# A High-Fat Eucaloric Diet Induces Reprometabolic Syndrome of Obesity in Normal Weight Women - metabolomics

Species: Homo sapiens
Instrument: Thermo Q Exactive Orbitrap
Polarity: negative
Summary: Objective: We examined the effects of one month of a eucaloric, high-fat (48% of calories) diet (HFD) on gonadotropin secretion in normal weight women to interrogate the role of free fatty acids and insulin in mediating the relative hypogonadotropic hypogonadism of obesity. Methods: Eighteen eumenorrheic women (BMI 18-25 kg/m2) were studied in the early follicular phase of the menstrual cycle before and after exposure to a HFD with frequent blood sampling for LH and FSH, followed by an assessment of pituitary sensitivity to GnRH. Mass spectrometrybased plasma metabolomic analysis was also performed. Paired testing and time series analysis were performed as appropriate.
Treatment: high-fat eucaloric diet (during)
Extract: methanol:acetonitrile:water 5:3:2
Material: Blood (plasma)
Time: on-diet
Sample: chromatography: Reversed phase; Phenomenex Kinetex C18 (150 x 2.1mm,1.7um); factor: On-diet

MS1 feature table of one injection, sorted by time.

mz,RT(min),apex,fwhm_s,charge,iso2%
285.083,3.79,4.0e5,3,-,-
876.577,3.79,3.9e5,3,1,21
248.961,3.79,3.8e5,2,-,-
180.972,3.79,3.7e5,2,-,-
91.002,3.79,3.6e5,2,-,-
804.576,3.79,3.3e5,4,1,-
201.088,3.79,2.7e5,2,-,-
826.562,3.79,2.5e5,3,1,-
101.932,3.79,2.4e5,5,-,-
173.056,3.79,2.3e5,1,-,-
524.279,3.79,2.3e5,3,1,-
145.923,3.79,1.8e5,3,-,-
210.044,3.79,1.7e5,1,-,-
918.549,3.79,1.7e5,2,1,-
98.938,3.79,1.5e5,4,-,-
316.948,3.79,1.5e5,2,-,-
828.575,3.79,1.1e5,3,1,-
94.509,3.79,1.1e5,3,-,-
252.904,3.79,1.1e5,2,-,-
129.975,3.79,1.0e5,3,-,-
102.955,3.79,9.1e4,4,-,-
470.152,3.79,8.9e4,1,-,-
747.567,3.79,8.0e4,5,-,-
185.915,3.79,7.8e4,2,-,-
274.886,3.79,7.6e4,2,-,-
751.535,3.79,7.4e4,1,-,-
320.891,3.79,6.6e4,2,-,-
342.873,3.79,6.4e4,2,-,-
844.534,3.79,6.4e4,3,1,-
167.020,3.79,5.7e4,4,-,-
94.620,3.79,5.4e4,2,-,-
854.591,3.79,5.3e4,3,-,-
870.549,3.79,5.2e4,1,-,-
846.548,3.79,4.8e4,4,-,-
398.951,3.79,4.6e4,1,-,-
104.952,3.79,4.6e4,2,-,-
86.284,3.79,3.8e4,3,-,-
144.066,3.79,3.7e4,2,-,-
872.565,3.79,3.4e4,2,-,-
564.331,3.80,3.2e5,3,1,-
196.022,3.80,3.1e5,1,-,-
262.976,3.80,2.5e5,2,-,-
128.958,3.80,1.8e5,3,-,-
71.012,3.80,1.6e5,24,-,-
387.115,3.80,1.6e5,1,-,-
330.964,3.80,1.5e5,2,-,-
480.310,3.80,1.4e5,4,1,-
634.335,3.80,1.1e5,3,-,-
342.000,3.80,1.1e5,2,-,-
589.335,3.80,1.1e5,5,-,-
154.995,3.80,9.4e4,1,-,-
159.040,3.80,8.6e4,2,-,-
102.018,3.80,7.9e4,3,-,-
117.054,3.80,7.8e4,5,-,-
142.928,3.80,7.1e4,2,-,-
102.931,3.80,6.1e4,5,-,-
216.062,3.80,5.6e4,2,-,-
344.980,3.80,5.3e4,2,-,-
130.050,3.80,5.1e4,4,-,-
666.400,3.80,4.8e4,4,-,-
142.050,3.80,4.5e4,9,-,-
586.316,3.80,4.4e4,2,-,-
933.566,3.80,4.2e4,2,-,-
538.315,3.80,4.1e4,2,-,-
194.988,3.80,1.9e5,3,-,-
636.351,3.80,1.4e5,3,1,-
461.965,3.80,8.0e4,2,-,-
131.070,3.80,5.7e4,7,-,-
401.131,3.80,5.3e4,2,-,-
241.074,3.80,3.6e4,2,-,-
278.950,3.80,3.5e4,2,-,-
348.998,3.81,9.7e4,3,-,-
203.082,3.81,6.6e4,2,-,-
223.020,3.81,6.0e4,4,-,-
276.992,3.81,5.7e4,3,-,-
266.919,3.81,4.4e4,3,-,-
84.989,3.81,3.7e4,2,-,-
347.003,3.81,2.9e5,3,-,-
155.990,3.81,2.0e5,2,-,-
348.001,3.81,1.8e5,4,-,-
142.974,3.81,1.7e5,3,-,-
476.279,3.81,1.0e5,3,-,-
209.004,3.81,9.7e4,3,-,-
932.565,3.81,8.9e4,4,-,-
170.006,3.81,8.9e4,2,-,-
478.295,3.81,7.1e4,6,-,-
648.351,3.81,7.1e4,3,-,-
664.383,3.81,6.4e4,4,-,-
638.369,3.81,4.3e4,4,-,-
160.024,3.81,3.2e4,3,-,-
602.347,3.82,4.0e5,3,1,-
588.332,3.82,3.7e5,4,-,-
578.347,3.82,2.9e5,3,-,-
791.565,3.82,2.9e5,6,-,-
567.350,3.82,2.9e5,5,-,-
156.990,3.82,2.8e5,3,-,-
517.245,3.82,2.2e5,3,1,-
172.997,3.82,1.2e5,5,-,-
764.546,3.82,1.1e5,5,-,-
834.529,3.82,1.1e5,4,1,-
